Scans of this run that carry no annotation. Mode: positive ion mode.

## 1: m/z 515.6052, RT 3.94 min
50-100% at m/z 322.1850, 374.6648, 435.2780, 492.2432.
20-50% at m/z 166.0875, 175.1179, 181.0634, 183.1526, 185.1659, 209.0570, 213.1637, 226.0768, 227.0611, 231.1177, 244.0949, 244.1284, 253.1697, 277.1116, 375.1833, 375.6784, 382.7144, 444.7316, 453.2485, 492.2890, 492.7511.
5-20% at m/z 155.0998, 157.0610, 159.1121, 201.1204, 209.1342, 229.1158, 245.1148, 340.6893, 341.1342, 436.2845, 500.7470.

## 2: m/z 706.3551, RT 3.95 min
50-100% at m/z 166.0851, 183.1494, 226.1195, 339.2037, 342.1837, 365.1792.
20-50% at m/z 198.1230, 200.1040, 201.0981, 202.1148, 211.1436, 229.1072, 324.1693, 340.1515, 347.1738, 348.1662, 359.2153, 389.1796, 410.2301, 411.2491, 470.2385, 520.2636, 541.2734, 575.3241.
5-20% at m/z 159.0886, 179.1189, 215.1385, 227.1184, 237.1247, 243.1524, 292.1294, 313.1900, 340.2142, 407.2370, 453.2078, 558.3044.

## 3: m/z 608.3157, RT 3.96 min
50-100% at m/z 326.2069.
20-50% at m/z 194.1167, 229.1582.
5-20% at m/z 152.0747, 164.1114, 165.0977, 192.1038, 195.1181, 212.1000, 213.0479, 213.1331, 216.0986, 227.1107, 229.1915, 230.1536, 233.1408, 237.1244, 244.1253, 261.1640, 262.1563, 263.1372, 263.1985, 291.1721, 296.1373, 327.2057, 336.2024, 341.6850, 354.2410, 396.7767, 423.2352, 453.2742, 489.2640, 526.5183, 561.2748, 561.3334, 566.3211.

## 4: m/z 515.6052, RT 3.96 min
50-100% at m/z 374.6708, 435.2692.
20-50% at m/z 183.1502, 244.0924, 366.6606, 375.1741, 435.3109, 492.2522.
5-20% at m/z 145.0486, 165.1127, 181.0579, 183.1153, 185.1738, 188.0809, 200.1375, 201.1264, 219.1257, 220.1105, 228.1300, 231.1215, 281.0796, 305.1467, 314.6836, 322.1879, 323.1730, 352.1586, 365.6625, 366.1737, 374.1739, 375.6595, 405.7207, 416.6802, 441.2368, 464.2316, 477.2172, 492.3507.

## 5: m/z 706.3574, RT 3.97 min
50-100% at m/z 166.0877, 183.1503, 201.1077, 211.1577, 226.1194, 229.0990, 339.2025, 342.1858, 347.1687, 410.2380, 470.2380.
20-50% at m/z 172.1106, 200.1026, 202.0948, 215.1347, 242.1531, 324.1715, 340.2229, 343.1903, 347.2002, 348.1766, 365.1812, 411.2490, 442.2546, 471.2404, 541.2729, 541.3137, 575.3214.
5-20% at m/z 153.1010, 181.1037, 227.1299, 340.1967, 341.2289, 344.1815, 402.2191, 521.2667.

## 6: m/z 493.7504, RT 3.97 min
50-100% at m/z 314.6729, 315.1785, 370.7039, 435.2708.
20-50% at m/z 145.0501, 166.0880, 169.0984, 175.1167, 183.1075, 193.1035, 211.1492, 242.1533, 309.1535, 322.1967, 326.1823, 331.7128, 338.6891, 344.1971, 352.7100, 353.2003, 371.2360, 385.7142, 395.7098, 435.3274, 436.2855, 437.7410.
5-20% at m/z 155.1186, 167.1220, 200.1333, 217.1370, 231.1081, 245.1189, 249.1206, 323.1945, 347.1617, 471.8489.

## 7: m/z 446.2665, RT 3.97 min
50-100% at m/z 229.1531, 326.2089.
20-50% at m/z 211.1451, 226.1146, 340.1667.
5-20% at m/z 154.1617, 156.0119, 166.0671, 169.0987, 181.0559, 181.1003, 198.1231, 212.8488, 228.1293, 230.1548, 251.2733, 261.1527, 270.1716, 276.1837, 295.1502, 295.2066, 312.1715, 322.1870, 327.1589, 327.2154, 327.2589, 339.2155, 341.0200, 341.2140, 352.3873, 359.0376, 359.3880, 425.2404, 426.2584, 428.2852, 436.2192.

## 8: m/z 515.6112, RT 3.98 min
50-100% at m/z 374.6658.
20-50% at m/z 375.1745, 435.2719, 436.2689.
5-20% at m/z 145.0486, 155.0875, 164.0543, 175.1180, 183.1489, 185.1669, 186.0906, 200.1389, 217.1343, 219.1415, 226.0841, 229.1270, 231.1211, 244.0906, 263.1582, 266.1243, 306.1380, 322.1927, 343.7091, 355.1527, 358.1838, 373.6639, 375.6829, 397.9782, 413.2391, 418.3575, 440.0199, 448.2780, 453.2465, 466.9395, 492.2421, 505.1970.

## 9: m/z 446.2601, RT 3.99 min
50-100% at m/z 229.1533, 326.2073.
20-50% at m/z 183.1470, 230.1585, 327.2052, 340.1625.
5-20% at m/z 151.0847, 154.1563, 156.9719, 166.0639, 180.1003, 181.0569, 194.0296, 195.1113, 198.1243, 211.1417, 226.1138, 229.0210, 243.1152, 261.1589, 267.0882, 270.1675, 295.8065, 308.7325, 312.1684, 323.0977, 326.2667, 339.1850, 340.6852, 341.1740, 355.1662, 408.2436, 425.2264, 425.2596, 436.2225, 439.9605.

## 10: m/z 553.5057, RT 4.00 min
50-100% at m/z 176.1189, 181.0621, 231.1265, 322.1831, 549.6588, 549.9788.
20-50% at m/z 175.1181, 181.1018, 186.9722, 200.1455, 200.1855, 229.1486, 238.1673, 244.1224, 249.1278, 251.1582, 254.1613, 266.1140, 280.0016, 341.0378, 348.4162, 355.1662, 358.1393, 380.2261, 388.1975, 432.7316, 444.2230, 465.8005, 472.0915, 479.7165, 485.4591, 501.2778, 506.9627, 508.1436, 509.2325, 528.2468.

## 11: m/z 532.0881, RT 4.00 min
50-100% at m/z 229.1578.
20-50% at m/z 155.0838, 159.0943, 230.1093, 405.7187, 492.7412, 530.3026.
5-20% at m/z 159.1215, 181.1075, 183.1487, 208.1004, 213.1017, 226.1166, 239.1042, 276.1553, 284.1369, 322.1844, 352.7834, 376.2217, 377.2279, 379.1128, 395.8743, 400.9254, 423.7508, 427.2765, 429.7237, 468.8709, 473.7174, 474.2555, 479.2914, 482.2184, 492.8157, 498.7422, 507.2412, 518.1107, 530.3408.

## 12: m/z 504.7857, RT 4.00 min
50-100% at m/z 230.1147.
20-50% at m/z 213.0895, 226.1203, 231.1089.
5-20% at m/z 152.1277, 197.1318, 197.9299, 198.1232, 209.1555, 213.1456, 214.1496, 225.0346, 229.1475, 230.1520, 279.1249, 284.1597, 291.9427, 293.9144, 307.6784, 324.7412, 325.1931, 329.1745, 336.1986, 339.1974, 362.2733, 376.7144, 384.7083, 385.3918, 396.2425, 400.2757, 406.9160, 430.2870, 455.2491, 468.2407, 468.2738, 497.9429.

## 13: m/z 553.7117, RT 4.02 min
50-100% at m/z 200.1377, 231.1259, 238.1698, 435.2644, 506.9527, 549.6392, 549.9715.
20-50% at m/z 166.0868, 175.1203, 178.0569, 183.1710, 185.0535, 194.1230, 211.0901, 226.1491, 232.1238, 232.2155, 235.1308, 237.1512, 248.1305, 254.1597, 264.1124, 313.1429, 341.2095, 355.1822, 408.2591, 414.7142, 417.2224, 417.2682, 431.9864, 435.7263, 468.0522, 492.6643, 497.9898, 550.3026, 550.9769.

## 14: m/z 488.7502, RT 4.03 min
50-100% at m/z 244.1273.
5-20% at m/z 147.0775, 147.1113, 169.1310, 173.1309, 185.1618, 191.1139, 197.1299, 213.1650, 219.1161, 226.1245, 227.1010, 227.1815, 229.1523, 245.1297, 255.1686, 256.1736, 310.2060, 311.2043, 326.2148, 340.1742, 341.1606, 352.2284, 388.2350, 435.2657, 436.2531, 451.2942, 453.2490.
0-5% at m/z 180.1070, 201.1432, 234.1337, 291.1703, 357.1915, 391.1597, 409.1881, 440.2594.

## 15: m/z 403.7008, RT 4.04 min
50-100% at m/z 245.1137.
20-50% at m/z 217.1320, 219.1552, 247.1420, 247.1735, 318.1790.
5-20% at m/z 152.1121, 155.9801, 169.0149, 169.0942, 170.0971, 179.0135, 192.0727, 194.1246, 197.0869, 200.0277, 218.1366, 220.1471, 223.0675, 224.0413, 227.0986, 246.1159, 287.1237, 292.1281, 296.1561, 296.1868, 300.1788, 300.8716, 300.9464, 316.1753, 321.0226, 325.0706, 347.1772, 358.8541, 387.2489, 402.1700.

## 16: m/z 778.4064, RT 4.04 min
50-100% at m/z 292.1293, 421.1740.
20-50% at m/z 155.0829, 167.0816, 169.1321, 181.0993, 197.1297, 263.1256, 421.2189, 568.3316, 568.8238, 568.8517, 730.3807.
5-20% at m/z 147.0469, 182.1082, 202.0840, 209.0618, 213.1512, 214.1582, 217.1347, 219.1474, 227.1033, 235.1525, 238.1286, 275.0993, 294.1430, 422.1693, 428.2387, 546.2099, 550.9593, 573.3284, 617.2928, 632.8533, 721.3877, 765.3697, 769.4326.

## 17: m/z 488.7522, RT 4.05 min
50-100% at m/z 244.1309.
20-50% at m/z 147.0762, 173.1276, 326.2082.
5-20% at m/z 164.0953, 169.1390, 180.1085, 191.1205, 197.1283, 212.1273, 216.1322, 219.1086, 226.1129, 227.0949, 227.1748, 229.1531, 238.0478, 245.1333, 255.1698, 291.1831, 322.1840, 327.2102, 339.1915, 340.1758, 352.2378, 363.2143, 375.7100, 381.7296, 413.9055, 420.2504, 436.2311, 436.2605, 451.2896, 453.2317, 453.7419, 473.1970.

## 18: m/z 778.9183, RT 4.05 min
50-100% at m/z 155.0834, 181.0985, 292.1262, 421.1714, 568.3370.
20-50% at m/z 147.0506, 164.0713, 167.0764, 169.1349, 170.1327, 197.1270, 217.1255, 230.0827, 244.1310, 275.1049, 293.1352, 310.2113, 422.1818, 423.1742, 568.8399, 569.3485, 573.3224, 633.3842.
5-20% at m/z 152.0830, 202.0885, 245.1312, 294.1389, 310.2344, 326.1617, 367.2214, 404.1246, 463.9779, 618.3008, 730.3820, 730.4485, 769.4413.

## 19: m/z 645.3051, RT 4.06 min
50-100% at m/z 263.1373.
20-50% at m/z 501.1993.
5-20% at m/z 145.0489, 148.1211, 166.0844, 175.1272, 177.1022, 181.0995, 185.1661, 186.0891, 204.0057, 211.1076, 217.1360, 227.1710, 264.1416, 272.0078, 288.1310, 320.1743, 376.1670, 389.1893, 389.2255, 402.2126, 438.7825, 454.0765, 476.2771, 480.7054, 501.7017, 501.7383, 515.9332, 516.3262, 539.2595, 543.9371, 565.0460, 576.8148, 590.0659, 635.3403.

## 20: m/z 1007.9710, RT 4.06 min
50-100% at m/z 183.1500, 415.2348.
20-50% at m/z 189.0873, 192.0994, 205.0985, 211.1433, 256.0856, 416.2355, 998.4805, 1007.9740.
5-20% at m/z 164.1063, 171.1080, 174.0950, 181.1359, 183.1129, 188.0739, 191.1287, 199.0700, 210.1329, 217.0843, 229.1443, 230.1494, 237.1149, 240.1271, 244.1010, 247.1315, 266.1514, 310.1209, 337.1549, 379.2108, 394.1807, 415.3119, 417.2325, 421.1296, 474.2976, 884.4702.

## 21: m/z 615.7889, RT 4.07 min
50-100% at m/z 322.1860, 492.2439, 492.7352, 507.7425.
20-50% at m/z 145.0482, 166.0887, 199.0722, 216.0991, 244.0930, 435.2784, 474.2496, 474.7469, 493.2440, 507.2578, 508.2533.
5-20% at m/z 150.0619, 152.0860, 157.0598, 158.0914, 175.1195, 193.0594, 226.0822, 231.1258, 286.1035, 288.2133, 305.1627, 323.0840, 358.1358, 465.7459, 474.7830, 484.2353, 493.2787, 493.7448, 498.7455, 508.7613, 517.7604.

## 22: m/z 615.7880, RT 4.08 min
50-100% at m/z 322.1819, 435.2740, 492.7463, 493.2452, 507.7432.
20-50% at m/z 150.0574, 162.0567, 166.0531, 175.1220, 178.0543, 180.0641, 188.0716, 199.0689, 200.1385, 216.0999, 224.0569, 226.0820, 244.0907, 323.1945, 433.7232, 453.2434, 453.2696, 453.7355, 474.2592, 474.7495, 492.2529, 492.8315, 493.7535, 507.2687, 508.2458, 548.3477.
5-20% at m/z 145.0505, 200.0586, 228.1738, 471.2377, 550.3718.

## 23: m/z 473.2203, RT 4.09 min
50-100% at m/z 326.2092, 416.6914, 417.1901.
20-50% at m/z 166.9978, 169.0160, 182.0122, 194.0491, 201.1243, 221.0351, 223.0551, 229.1555, 254.0860, 279.9980, 281.1121, 306.1423, 327.2056, 345.1556, 348.7788, 359.1464, 360.1585, 390.7056, 393.6859, 394.1839, 399.1480, 407.7139, 408.6631, 410.1446, 450.2251, 450.7160, 471.2712.
5-20% at m/z 222.0456, 227.0690, 250.0197, 255.0899, 303.0570, 392.1466.

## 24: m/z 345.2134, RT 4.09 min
50-100% at m/z 223.1571, 251.1467.
20-50% at m/z 229.1596.
5-20% at m/z 152.1082, 166.0582, 172.9417, 173.1250, 178.1395, 183.1541, 185.0164, 190.1397, 197.8674, 203.8027, 206.1400, 212.8559, 213.0686, 215.0352, 225.0958, 228.9971, 234.1226, 244.8803, 245.9613, 249.1067, 252.1428, 252.1997, 253.1088, 261.1505, 279.1475, 291.2496, 297.1504, 308.8047, 310.1058, 326.1476, 327.6637, 337.0817, 341.1331.

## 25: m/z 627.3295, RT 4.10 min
50-100% at m/z 213.1614, 217.1334, 521.2531.
20-50% at m/z 155.0824, 183.1529, 185.1719, 234.1359, 245.1276, 261.1193, 270.1251, 391.1905, 439.7213, 521.7528, 521.7866.
5-20% at m/z 156.0810, 182.0372, 186.1668, 214.1599, 231.1193, 246.1387, 299.6718, 318.1668, 320.1967, 331.2040, 407.0077, 419.7577, 431.7208, 440.2277, 486.2522, 486.7260, 495.7838, 514.8878, 522.0604, 522.2454, 522.2982, 541.7645.

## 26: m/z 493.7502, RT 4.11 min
50-100% at m/z 314.6765, 370.7056, 435.2722.
20-50% at m/z 200.1409, 242.1496, 322.1906, 323.1886, 352.7097, 371.2070, 385.7141, 436.2740.
5-20% at m/z 145.0521, 166.0878, 175.1194, 183.1134, 193.0984, 224.1431, 228.1365, 252.1342, 253.1631, 270.1424, 288.1989, 294.1709, 302.1841, 315.1793, 323.6881, 326.1719, 331.7010, 335.1877, 343.6967, 344.1896, 353.2050, 362.1914, 371.7075, 386.2096, 394.7117.

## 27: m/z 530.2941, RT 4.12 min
50-100% at m/z 155.0834, 229.1548.
5-20% at m/z 183.1517, 228.1378, 230.1557, 239.1484, 274.1518, 284.1351, 318.1416, 399.6667, 415.1320, 483.8286.
0-5% at m/z 150.1019, 151.9682, 177.9722, 203.0340, 223.0254, 264.1305, 266.1543, 291.1076, 302.1582, 336.1478, 348.6574, 355.1920, 358.3820, 361.1380, 366.8863, 376.2264, 381.2691, 399.2137, 400.1695, 401.2844, 425.0393, 462.2185, 466.9109, 479.1782.

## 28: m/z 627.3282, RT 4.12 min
50-100% at m/z 155.0839, 185.1658, 213.1622, 217.1308, 521.2566.
20-50% at m/z 183.1474, 214.1566, 245.1261, 270.1312, 408.2022, 439.7300, 440.2416, 501.2090, 521.3036, 521.7703.
5-20% at m/z 186.1779, 188.0769, 217.1582, 233.1271, 234.0988, 245.1553, 289.1176, 305.1058, 318.2527, 376.2321, 377.2195, 385.7206, 398.7613, 399.1857, 406.2076, 485.2487, 495.1978, 502.3180, 522.2709, 527.9696, 592.6599.

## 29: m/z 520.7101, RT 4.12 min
50-100% at m/z 379.6638.
20-50% at m/z 292.1322, 380.1667.
5-20% at m/z 155.0855, 156.9748, 166.0358, 169.1350, 174.0776, 176.9745, 181.0933, 185.1633, 197.1283, 239.0936, 276.9965, 284.0845, 350.1480, 351.1537, 351.6542, 351.7192, 370.6583, 371.1693, 371.6527, 378.6619, 379.1758, 380.6690, 380.8158, 393.1825, 410.1501, 415.7947, 421.2094, 435.2723, 465.3123, 469.6679, 492.7503, 496.7941, 518.2106.

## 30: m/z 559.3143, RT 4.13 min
50-100% at m/z 185.1656, 213.1581, 263.1405.
20-50% at m/z 181.0645, 199.0695, 244.0897, 322.1857, 435.7156.
5-20% at m/z 147.0750, 165.0649, 166.0834, 170.0566, 186.1712, 200.1363, 209.0760, 217.1301, 226.0797, 226.1655, 228.1235, 246.1663, 370.1228, 399.6997, 402.3175, 402.3791, 412.2523, 417.2262, 424.2217, 429.1216, 435.2619, 450.2206, 450.7328, 453.2654, 453.7454, 457.2863, 515.0488, 548.3480.

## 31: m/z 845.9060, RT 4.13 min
50-100% at m/z 183.1505, 415.2357.
20-50% at m/z 189.0792, 211.1434, 318.1809, 416.2363.
5-20% at m/z 145.0642, 146.0564, 157.0630, 159.0910, 167.1205, 181.1345, 184.0768, 184.1485, 185.0623, 185.0988, 188.0756, 195.1206, 202.0971, 205.0981, 211.0965, 213.1219, 226.1049, 228.0953, 240.1292, 256.0908, 268.1625, 278.1673, 286.1205, 313.1167, 314.0991, 546.2657, 630.3067, 633.8426, 687.8056, 734.0742.

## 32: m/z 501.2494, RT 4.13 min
50-100% at m/z 230.1126.
5-20% at m/z 155.0838, 183.1468, 213.0839, 217.1277, 217.1452, 231.1156, 254.0367, 337.2198, 365.2179, 365.2468, 454.2075, 498.5955.
0-5% at m/z 149.0793, 156.0831, 173.1292, 183.0373, 185.1068, 195.1585, 230.1676, 234.1254, 252.1368, 269.1559, 280.0832, 288.0904, 302.0631, 349.2037, 366.2315, 367.2337, 369.8114, 399.2089, 400.7198, 403.4081, 408.1815, 441.8389, 490.2498.

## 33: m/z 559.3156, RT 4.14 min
50-100% at m/z 185.1668.
20-50% at m/z 166.0862, 199.0705, 213.1551, 263.1418, 322.1779, 435.2617.
5-20% at m/z 175.1157, 181.0685, 183.1183, 186.1685, 195.1329, 217.1406, 226.0843, 228.1300, 244.0949, 254.0711, 263.1814, 265.1115, 268.0964, 292.1231, 327.2013, 327.2225, 328.1909, 341.1662, 341.2578, 358.1365, 358.1870, 360.8590, 432.1704, 435.2314, 453.2466, 480.7617, 510.7953, 513.2390, 548.3502.

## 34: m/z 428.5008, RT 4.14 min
50-100% at m/z 357.1412, 366.1403, 407.6592.
20-50% at m/z 169.0004, 219.1496, 227.1072, 228.1069, 229.1568, 235.0190, 245.1282, 271.0459, 273.0712, 276.9951, 277.0436, 299.0368, 314.8034, 322.1911, 328.8054, 335.1434, 343.1364, 357.6571, 367.1859, 408.1640, 419.1671, 421.6530, 422.1773.
5-20% at m/z 181.0635, 247.1446, 277.0151, 291.0804, 300.0805, 301.0712, 344.1396, 368.0845, 386.1239, 397.1411.

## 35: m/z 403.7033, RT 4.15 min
50-100% at m/z 245.1156.
20-50% at m/z 169.0984, 217.1354, 219.1518, 247.1444, 316.1686.
5-20% at m/z 148.0638, 153.1063, 181.0961, 218.1420, 220.1509, 222.1280, 227.1063, 246.1171, 248.1458, 251.1499, 288.1772, 296.1606, 300.1739, 318.1814, 319.1809, 365.1887, 366.2041, 392.1914.
0-5% at m/z 169.1354, 171.1122, 194.1218, 199.1019, 208.1155, 228.1350, 268.1717, 322.1957, 339.6894, 342.0198, 349.1932, 376.1948.

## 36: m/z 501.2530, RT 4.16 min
50-100% at m/z 230.1141.
20-50% at m/z 213.0927, 337.2249.
5-20% at m/z 155.0831, 183.1489, 198.0319, 204.1438, 217.1320, 231.1224, 252.1334, 261.1240, 365.2270, 371.7333, 408.2050.
0-5% at m/z 167.0871, 169.0975, 175.1170, 200.1231, 219.1583, 228.1607, 240.1681, 243.1623, 245.1322, 270.0600, 282.1654, 344.1847, 366.2383, 372.9811, 385.4271, 399.2059, 402.0610, 417.7658, 458.7545, 473.6946, 480.7101, 484.2992.

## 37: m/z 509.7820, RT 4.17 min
50-100% at m/z 185.1672, 244.0878, 405.7267, 507.2901.
20-50% at m/z 157.0618, 181.0630, 183.1158, 199.0739, 200.1402, 211.1091, 213.1729, 226.0880, 228.1326, 233.1286, 245.1133, 322.1920, 357.1670, 360.2194, 361.2227, 406.2490, 435.2688, 481.7802.
5-20% at m/z 155.1257, 166.0847, 216.0986, 261.1202, 287.1301, 288.7971, 305.1649, 374.4083, 405.7875, 410.1658, 459.7426, 471.2423, 484.3267, 486.8005.

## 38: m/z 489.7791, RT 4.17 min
50-100% at m/z 229.1538, 326.2057.
20-50% at m/z 173.1302, 201.1222, 226.1211, 230.1568, 340.1609, 453.2576.
5-20% at m/z 166.0880, 179.1479, 181.0596, 198.1309, 200.1362, 201.0389, 209.0899, 211.1151, 237.9207, 276.1534, 276.1827, 292.1485, 307.0105, 313.1779, 323.1370, 326.2690, 327.2045, 341.1684, 341.2111, 342.1770, 355.7327, 365.4464, 410.9492, 418.8727, 423.2370, 425.2493, 427.2495, 454.2529.

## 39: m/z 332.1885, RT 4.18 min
50-100% at m/z 201.1225, 288.2020.
20-50% at m/z 253.1635, 262.1590, 305.1659, 322.1977.
5-20% at m/z 157.1067, 163.9693, 165.9965, 169.1099, 174.9030, 175.1206, 176.1254, 177.9566, 180.8905, 199.1769, 199.2019, 202.1269, 202.1774, 211.1238, 218.0158, 230.8641, 234.1029, 239.2298, 253.8584, 254.1628, 263.1372, 268.8990, 270.1865, 271.1858, 289.2082, 289.2290, 290.1526, 309.9060, 315.0564, 323.1906.

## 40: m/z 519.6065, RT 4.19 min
50-100% at m/z 181.0970, 292.1375, 385.2097, 517.2457.
20-50% at m/z 167.0806, 169.1304, 170.1063, 197.1263, 220.1422, 227.1049, 237.0731, 241.0812, 245.1252, 264.1365, 280.1658, 325.2102, 326.1630, 326.2150, 342.2035, 365.6883, 394.1959, 413.7213, 421.1616, 445.5411, 470.2934, 470.7741, 492.7308, 516.7454, 517.7490.
5-20% at m/z 157.0939, 188.0649, 215.1304, 258.1073, 360.1904, 404.1512, 442.4592.

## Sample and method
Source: Pseudomonas psychrophila
Study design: Pseudomonas psychrophila JB418 was grown on 10% cheese curd agar and extracted with acetonitrile for LC-MS/MS. Individual biological replicates, a pooled replicate, medium controls and solvent blanks were analysed.
Strain: JB418
Method: Bruker compact qTOF, 90% methanol
Extract: acetonitrile
Medium: 10% cheese curd agar
Study: 20200311 Pseudomonas psychrophila sp JB418 MS2
Repository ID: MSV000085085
